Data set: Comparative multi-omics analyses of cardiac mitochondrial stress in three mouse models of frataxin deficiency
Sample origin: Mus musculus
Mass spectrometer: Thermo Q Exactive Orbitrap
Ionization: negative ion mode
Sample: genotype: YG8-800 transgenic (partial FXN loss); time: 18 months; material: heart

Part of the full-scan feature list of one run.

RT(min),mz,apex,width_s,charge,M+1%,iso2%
10.14,170.997,3.4e5,12,-,-,-
10.16,304.071,6.3e5,7,1,10,-
10.16,279.077,4.9e5,8,1,9,-
10.18,89.024,4.4e6,17,-,-,-
10.18,297.972,6.3e5,7,-,-,-
10.18,117.019,5.3e5,30,-,-,-
10.20,287.052,5.6e5,11,1,11,-
10.22,245.043,6.0e6,11,1,6,2
10.26,108.012,6.6e5,10,-,-,-
10.28,126.011,9.9e5,5,-,-,-
10.30,292.036,1.3e6,13,1,7,5
10.32,79.957,2.1e6,6,-,-,-
10.34,123.970,1.4e6,8,-,-,-
10.34,167.021,1.3e6,14,1,5,-
10.34,128.035,1.0e6,7,-,-,-
10.34,123.998,3.7e5,12,-,-,-
10.36,127.051,1.0e6,6,-,-,-
10.36,206.010,4.3e5,24,-,-,-
10.40,124.007,4.9e8,12,1,0,5
10.40,249.022,7.2e7,9,1,4,8
10.40,125.010,1.1e7,12,-,-,-
10.40,499.051,8.7e6,9,1,11,18
10.40,135.030,7.3e6,15,1,5,-
10.40,89.024,3.6e6,6,-,-,-
10.40,125.007,3.6e6,12,-,-,-
10.40,624.066,2.7e6,9,1,14,27
10.40,749.080,1.8e6,9,1,23,35
10.40,374.036,8.8e5,9,1,12,17
10.40,999.109,5.9e5,13,-,-,-
10.40,250.020,5.4e5,11,-,-,-
10.41,79.957,3.0e6,7,-,-,-
10.41,874.095,1.3e6,11,1,33,36
10.43,125.004,1.6e6,13,-,-,-
10.43,124.044,1.3e6,8,-,-,-
10.43,75.009,6.9e5,8,-,-,-
10.43,249.032,3.5e5,7,-,-,-
10.43,126.031,3.5e5,136,-,-,-
10.45,124.012,3.0e6,7,-,-,-
10.45,145.066,8.7e5,11,-,-,-
10.45,124.042,5.8e5,8,-,-,-
10.45,119.976,5.7e5,6,-,-,-
10.45,124.017,4.5e5,12,-,-,-
10.45,124.023,4.1e5,11,-,-,-
10.49,145.062,1.4e8,11,1,0,1
10.49,146.065,7.8e6,11,1,2,-
10.49,127.051,3.9e6,11,1,5,-
10.49,270.076,2.1e6,11,1,7,4
10.49,179.056,1.5e6,8,1,6,-
10.49,88.004,8.7e5,19,-,-,-
10.49,125.035,3.4e5,12,-,-,-
10.49,163.025,3.4e5,40,-,-,-
10.51,128.035,3.7e6,19,1,5,-
10.51,146.059,1.1e6,11,1,7,-
10.51,291.131,1.1e6,8,1,13,-
10.51,165.040,5.4e5,22,-,-,-
10.51,109.041,3.6e5,18,-,-,-
10.51,227.065,3.2e5,11,-,-,-
10.53,378.097,4.1e5,11,-,-,-
10.55,112.999,3.7e5,140,-,-,-
10.55,507.089,3.7e5,8,1,15,12
10.57,89.024,3.9e6,7,-,-,-
10.57,271.004,1.8e6,8,1,4,9
10.57,155.002,1.3e6,64,-,-,-
10.57,292.058,5.3e5,10,1,7,-
10.57,130.087,3.0e5,147,-,-,-
10.59,382.075,5.8e5,11,1,15,9
10.59,181.038,3.0e5,10,-,-,-
10.63,89.024,3.8e6,10,-,-,-
10.63,297.972,4.8e5,10,-,-,-
10.65,468.139,5.5e5,11,1,15,-
10.67,154.062,4.9e5,17,1,10,-
10.67,181.966,3.6e5,11,-,-,-
10.69,110.976,6.9e5,10,-,-,-
10.69,312.999,4.4e5,10,1,7,14
10.69,80.965,3.0e5,11,-,-,-
10.72,131.046,8.0e6,13,1,5,-
10.72,113.036,5.8e5,13,-,-,-
10.72,114.020,4.6e5,23,1,5,-
10.72,170.997,3.7e5,41,-,-,-
10.72,294.993,3.0e5,16,-,-,-
10.74,242.034,1.3e6,9,1,7,4
10.74,787.116,3.7e5,15,1,26,11
10.76,572.080,8.3e5,14,1,18,4
10.78,134.895,1.2e6,22,-,-,-
10.78,130.957,8.3e5,16,-,-,-
10.78,226.996,5.9e5,22,1,8,37
10.78,126.020,3.9e5,30,-,-,-
10.78,144.030,3.8e5,24,-,-,-
10.78,136.892,3.7e5,22,-,-,-
10.78,99.009,3.1e5,24,-,-,-
10.78,132.954,3.1e5,17,-,-,-
10.80,179.056,1.8e6,8,1,6,-
10.80,74.025,5.3e5,15,-,-,-
10.82,129.019,2.6e6,26,1,6,-
10.82,379.101,9.6e5,15,1,13,34
10.82,199.001,8.2e5,20,1,4,-
10.82,143.046,3.4e5,26,-,-,-
10.84,662.102,5.9e6,13,1,24,5
10.84,124.007,5.7e6,11,-,-,-
10.84,104.035,3.5e6,4,-,-,-
10.84,331.072,4.8e5,11,1,11,-
10.84,993.655,4.5e5,11,2,86,-
10.84,225.099,4.3e5,13,-,-,-
10.84,161.057,3.3e5,8,-,-,-
10.84,130.062,3.2e5,8,-,-,-
10.84,231.099,3.2e5,10,-,-,-
10.86,698.078,3.9e6,11,1,24,34
10.86,540.054,3.2e6,11,1,17,3
10.86,195.051,2.5e6,11,1,7,1
10.86,377.085,2.1e6,8,1,12,34
10.86,576.030,1.4e6,11,1,17,33
10.86,211.001,5.3e5,7,-,-,-
10.86,662.603,3.3e5,11,-,-,-
10.88,214.049,5.1e6,8,1,5,1
10.88,96.970,4.2e6,17,1,1,35
10.88,208.935,2.5e6,11,-,-,-
10.88,210.932,1.1e6,12,-,-,-
10.88,237.124,3.2e5,15,-,-,-
10.90,89.024,3.9e6,12,-,-,-
10.90,307.115,2.2e6,8,1,11,2
10.90,117.019,6.1e5,68,1,6,-
10.90,105.039,3.3e5,8,-,-,-
10.90,343.091,3.3e5,8,1,18,34
10.92,174.088,4.4e6,6,-,-,-
10.92,165.040,2.5e6,11,1,6,-
10.94,134.047,7.0e5,328,-,-,-
10.96,75.009,6.9e5,52,-,-,-
10.98,305.045,7.4e5,24,1,11,-
11.00,174.088,8.2e6,7,1,7,1
11.00,131.082,2.3e6,11,1,5,-
11.00,210.065,1.3e6,10,1,7,35
11.00,299.103,3.1e5,7,-,-,-
11.02,404.014,3.7e5,6,1,11,32
11.04,88.004,9.2e5,55,-,-,-
11.04,424.033,6.4e5,21,1,13,-
11.04,521.151,5.9e5,9,1,19,-
11.04,471.070,3.0e5,17,1,14,-
11.08,149.994,4.7e6,273,-,-,-
11.08,109.004,3.0e6,63,-,-,-
11.08,715.101,3.1e5,16,1,24,-
11.10,155.002,1.1e6,34,-,-,-
11.12,89.024,3.9e6,11,-,-,-
11.12,272.045,5.5e5,18,1,7,5
11.14,664.118,4.7e5,11,1,28,6
11.16,693.119,6.5e6,12,1,25,5
11.16,538.083,5.1e5,12,1,18,-
11.18,346.056,6.5e7,11,1,11,2
11.18,286.060,2.0e6,13,1,9,4
11.18,428.059,4.0e5,17,1,13,-
11.18,633.123,4.0e5,11,1,25,-
11.22,242.080,4.3e6,11,1,7,1
11.22,168.043,1.9e6,10,1,5,-
11.22,529.122,5.1e5,11,1,20,-
11.28,653.140,1.5e6,11,1,25,7
11.34,431.091,7.1e5,11,1,15,9
11.34,116.072,3.8e5,6,-,-,-
11.36,89.024,3.5e6,20,-,-,-
11.38,306.076,3.1e7,12,1,11,4
11.38,324.094,1.0e6,10,1,13,3
11.38,613.160,7.2e5,7,1,24,8
11.40,195.051,1.7e6,14,1,6,2
11.40,328.058,5.8e5,13,1,14,5
11.46,252.055,9.5e5,10,1,11,5
11.46,75.009,6.6e5,12,-,-,-
11.48,146.039,1.6e6,7,-,-,-
11.48,145.998,5.1e5,9,1,10,-
11.50,304.079,3.6e5,11,1,18,-
11.52,146.046,2.8e8,11,1,6,1
11.52,102.056,5.4e6,11,1,5,-
11.52,315.081,3.2e6,12,1,10,-
11.52,168.028,3.8e5,14,-,-,-
11.52,228.049,3.3e5,16,-,-,-
11.54,128.035,1.2e7,11,1,6,1
11.54,124.007,4.9e6,7,1,2,5
11.54,147.043,1.0e6,11,-,-,-
11.54,293.099,4.0e5,12,1,15,-
11.54,293.042,3.2e5,8,-,-,-
11.56,308.099,2.1e6,8,1,12,2
11.56,112.052,9.5e5,71,-,-,-
11.56,593.144,3.3e5,18,1,22,8
11.58,286.060,1.8e7,11,1,8,5
11.58,196.028,1.6e6,10,1,5,4
11.58,166.018,1.2e6,10,1,9,5
11.58,337.063,4.8e5,13,-,-,-
11.58,455.095,4.7e5,11,1,14,-
11.60,416.141,3.3e5,11,1,17,-
11.62,98.025,3.0e5,64,-,-,-
11.64,272.054,8.3e5,10,1,8,-
11.64,145.014,5.4e5,26,-,-,-
11.64,229.083,4.6e5,13,1,12,-
11.66,301.065,4.4e5,7,1,10,-
11.66,160.061,3.2e5,10,-,-,-
11.68,89.024,3.1e6,16,-,-,-
11.68,382.550,1.3e6,14,2,29,-
11.68,101.024,6.4e5,113,-,-,-
11.70,324.087,4.0e5,11,1,12,-
11.72,766.107,3.7e5,14,1,26,-
11.75,287.050,1.3e6,10,-,-,-
11.75,88.040,8.4e5,19,1,4,-
11.75,218.067,3.6e5,11,1,9,-
11.77,132.030,5.8e7,11,1,4,1
11.77,109.004,2.7e6,211,-,-,-
11.77,151.015,1.5e6,41,-,-,-
11.77,165.019,1.4e6,11,1,8,-
11.77,115.004,6.7e5,13,1,4,-
11.77,121.029,5.0e5,103,1,10,-
11.77,114.020,4.9e5,25,1,6,-
11.79,110.985,2.0e6,10,1,1,-
11.81,188.962,6.0e5,11,-,-,-
11.81,266.940,4.0e5,13,-,-,-
11.83,231.062,4.4e5,10,1,10,-
11.89,273.038,6.4e6,10,1,7,2
11.89,239.077,4.8e6,10,1,9,2
11.89,179.056,3.2e6,10,1,6,1
11.89,188.056,7.4e5,9,1,7,-
11.91,215.033,1.2e6,8,1,6,32
11.91,194.906,4.3e5,23,-,-,-
11.94,161.045,4.7e5,11,1,7,-
11.98,200.056,6.5e5,9,1,8,-
11.98,324.087,4.4e5,9,1,9,-
11.98,326.961,4.2e5,6,-,-,-
11.98,204.051,4.2e5,8,1,8,-
12.00,248.984,1.0e6,8,-,-,-
12.02,253.009,3.8e5,16,1,7,-
12.04,312.025,3.4e5,11,-,-,-
12.06,140.012,2.8e6,14,-,-,-
12.06,402.987,1.7e6,10,1,10,-
12.06,365.002,4.0e5,11,1,8,-
12.06,537.016,3.1e5,9,1,9,-
12.08,171.006,3.2e7,11,1,4,1
12.08,343.020,1.9e7,10,1,7,3
12.08,515.033,9.4e5,8,1,10,5
12.08,270.932,7.0e5,11,-,-,-
12.08,175.025,6.4e5,13,1,8,4
12.08,347.038,3.7e5,9,1,10,-
12.08,401.026,3.3e5,10,1,10,-
12.08,384.976,3.0e5,10,1,10,-
12.10,229.012,5.9e5,13,1,5,-
12.15,363.033,2.4e6,16,1,9,3
12.15,381.044,1.2e6,16,-,-,-
12.17,346.054,1.9e6,9,1,10,3
12.17,558.064,9.8e5,11,1,18,4
12.17,448.113,4.2e5,13,1,16,-
12.19,174.041,1.1e7,9,1,7,1
12.19,131.035,3.8e5,20,-,-,-
12.21,130.051,5.0e5,82,1,6,-
12.21,495.042,3.0e5,11,1,13,-
12.25,78.959,6.4e5,8,-,-,-
12.25,116.072,3.9e5,78,-,-,-
12.25,232.010,3.0e5,10,-,-,-
12.27,192.018,7.2e5,10,-,-,-
12.27,111.009,4.3e5,11,-,-,-
12.27,421.064,3.8e5,7,-,-,-
12.29,210.028,8.4e6,10,1,4,1
12.29,323.028,2.0e6,11,1,10,-
12.29,96.970,1.1e6,11,-,-,-
12.31,637.058,1.0e6,9,1,17,5
12.31,135.030,8.4e5,14,1,5,-
12.33,89.024,2.9e6,12,-,-,-
12.33,303.033,1.2e6,11,1,8,9
12.33,515.055,3.2e5,10,1,16,-
12.35,426.022,4.1e7,13,1,11,2
12.35,191.020,6.6e6,20,1,7,1
12.35,209.030,1.9e6,20,-,-,-
12.35,401.057,8.8e5,15,1,14,4
12.35,87.009,8.0e5,273,-,-,-
12.35,75.009,7.1e5,62,-,-,-
12.35,383.047,6.5e5,15,1,14,5
12.35,111.009,4.9e5,5,1,6,-
12.37,129.019,3.4e6,21,1,6,1
12.37,298.024,2.2e6,11,1,10,4
12.37,316.034,1.6e6,11,1,9,4
12.37,853.051,1.3e6,11,1,24,9
12.37,435.054,3.1e5,9,1,13,-
12.39,243.027,1.3e6,11,1,7,3
12.39,419.068,4.3e5,16,1,17,-
12.41,239.034,7.1e5,10,1,5,5
12.41,448.004,4.9e5,17,1,12,-
12.43,606.074,5.2e6,14,1,19,5
12.48,445.053,1.1e6,10,1,12,2
12.52,96.969,1.9e6,5,-,-,-
12.56,224.023,2.0e7,11,1,6,4
12.56,124.007,1.1e6,12,1,3,4
12.58,322.000,2.1e6,6,1,7,4
12.58,118.023,1.1e6,5,-,-,-
12.58,347.040,9.8e5,10,1,11,3
12.58,523.999,7.9e5,11,1,12,4
12.60,288.997,4.9e5,27,1,7,-
12.60,307.007,3.6e5,25,-,-,-
12.62,96.970,2.7e7,6,-,-,-
12.64,78.959,2.0e6,6,-,-,-
12.64,73.029,7.1e5,11,-,-,-
12.64,75.009,6.6e5,5,-,-,-
12.64,322.044,3.8e5,12,1,12,-
12.66,96.969,3.5e7,10,1,0,1
12.66,117.019,3.4e7,10,1,4,1
12.66,147.030,6.8e6,31,1,5,1
12.66,89.024,2.7e6,9,-,-,-
12.66,174.947,6.4e5,20,-,-,-
12.66,99.009,5.4e5,36,1,6,-
12.66,214.996,4.2e5,7,-,-,-
12.66,488.877,4.1e5,14,-,-,-
12.66,88.040,3.4e5,5,-,-,-
12.68,194.946,3.7e7,15,1,0,2
12.68,176.936,1.1e7,14,-,-,-
12.68,292.923,1.0e7,18,1,1,2
12.68,512.822,1.6e6,15,1,5,4
12.68,390.900,1.4e6,16,-,-,-
12.68,414.846,1.2e6,13,1,7,3
12.68,75.009,6.6e5,4,-,-,-
12.68,610.799,3.8e5,18,1,7,-
12.68,178.973,3.7e5,48,-,-,-
12.73,112.040,3.0e5,23,-,-,-
12.75,259.022,2.2e6,23,1,7,2
12.79,88.040,3.3e5,33,-,-,-
12.81,356.999,1.2e6,22,1,7,-
12.83,412.882,6.3e5,38,-,-,-
12.85,135.945,4.7e5,24,-,-,-
12.87,89.024,2.7e6,15,-,-,-
12.87,196.895,1.8e6,27,-,-,-
12.87,151.015,1.3e6,234,-,-,-
12.87,112.052,6.3e5,37,-,-,-
12.92,207.014,3.2e5,31,1,7,-
12.96,334.880,4.4e5,35,1,6,-
12.98,112.999,3.4e5,324,1,5,-
13.00,88.004,8.8e5,40,-,-,-
13.00,75.009,7.0e5,31,-,-,-
13.03,96.970,1.1e7,13,-,-,-
13.07,145.014,5.5e6,10,1,5,-
13.07,101.024,1.5e6,16,1,4,-
13.07,103.004,3.6e5,13,-,-,-
13.09,254.913,4.9e5,18,-,-,-
13.11,210.008,1.2e6,12,1,6,5
13.11,314.905,5.8e5,42,-,-,-
13.11,166.018,3.6e5,10,1,5,5
13.13,216.928,4.3e5,41,-,-,-
13.16,96.970,6.0e6,10,-,-,-
13.16,89.024,2.6e6,13,-,-,-
13.20,133.014,8.4e7,6,-,-,-
13.24,115.004,5.7e6,8,-,-,-
13.24,133.008,7.6e5,9,-,-,-
13.24,230.991,6.6e5,13,1,6,-
13.24,133.020,5.9e5,9,-,-,-
13.24,133.054,3.3e5,13,-,-,-
13.26,274.025,5.6e5,9,-,-,-
13.28,133.014,1.1e8,7,1,5,1
13.28,275.022,2.2e6,9,1,9,2
13.28,124.007,1.5e6,7,-,-,-
13.28,308.992,6.5e5,9,1,8,4
13.28,112.052,5.8e5,97,-,-,-
13.28,71.014,3.6e5,21,-,-,-
13.30,168.991,5.0e5,16,-,-,-
13.30,146.046,3.1e5,9,-,-,-
13.36,362.051,1.0e6,12,1,10,2
13.39,356.999,6.9e5,12,1,7,-
13.41,89.024,2.2e6,5,-,-,-
13.43,115.004,8.7e6,14,1,4,1
13.43,259.022,4.5e6,12,1,6,2
13.45,565.047,6.1e6,12,1,17,5
13.45,293.486,1.2e6,14,2,23,-
13.45,105.019,4.0e5,49,-,-,-
13.45,603.965,3.4e5,20,1,14,-
13.47,505.988,1.6e7,15,1,12,3
13.47,426.022,2.2e6,16,1,11,2
13.47,263.475,1.8e6,14,2,21,-
13.47,587.979,8.6e5,16,1,26,17
13.47,201.025,5.1e5,21,1,11,18
13.47,252.490,4.3e5,14,-,-,-
13.49,78.959,5.8e5,24,-,-,-
13.49,527.971,3.0e5,25,-,-,-
13.53,119.035,4.9e6,291,-,-,-
13.61,402.995,5.1e6,11,1,10,3
13.61,742.068,4.9e5,13,1,26,7
13.61,280.013,3.9e5,11,1,8,-
13.72,135.030,1.2e7,24,1,5,1
13.72,207.014,5.9e6,18,1,6,2
13.72,89.024,2.3e6,6,-,-,-
13.78,152.986,7.1e5,13,-,-,-
13.89,402.011,4.3e5,13,1,9,-
13.89,633.127,3.3e5,14,1,24,10
13.91,611.144,3.7e6,13,1,26,10
13.91,305.069,3.0e6,13,2,24,-
13.91,89.024,2.3e6,14,-,-,-
13.95,195.992,1.9e6,13,1,4,4
13.95,152.002,4.5e5,13,-,-,-
13.95,146.046,3.0e5,13,1,6,-
13.98,124.007,9.8e5,17,1,2,4
14.04,184.985,4.4e6,17,1,4,1
14.04,154.975,4.0e5,13,-,-,-
14.04,370.978,3.8e5,9,-,-,-
14.04,262.963,3.7e5,23,-,-,-
14.08,89.024,2.2e6,10,-,-,-
14.08,226.942,3.0e5,17,-,-,-
14.15,155.002,8.3e5,42,-,-,-
14.19,209.030,6.6e5,25,1,8,-
14.19,165.040,3.2e5,24,-,-,-
14.24,178.973,3.4e5,82,-,-,-
14.26,174.947,4.0e5,24,-,-,-
14.28,194.906,6.1e5,47,-,-,-
14.30,217.980,4.8e5,11,-,-,-
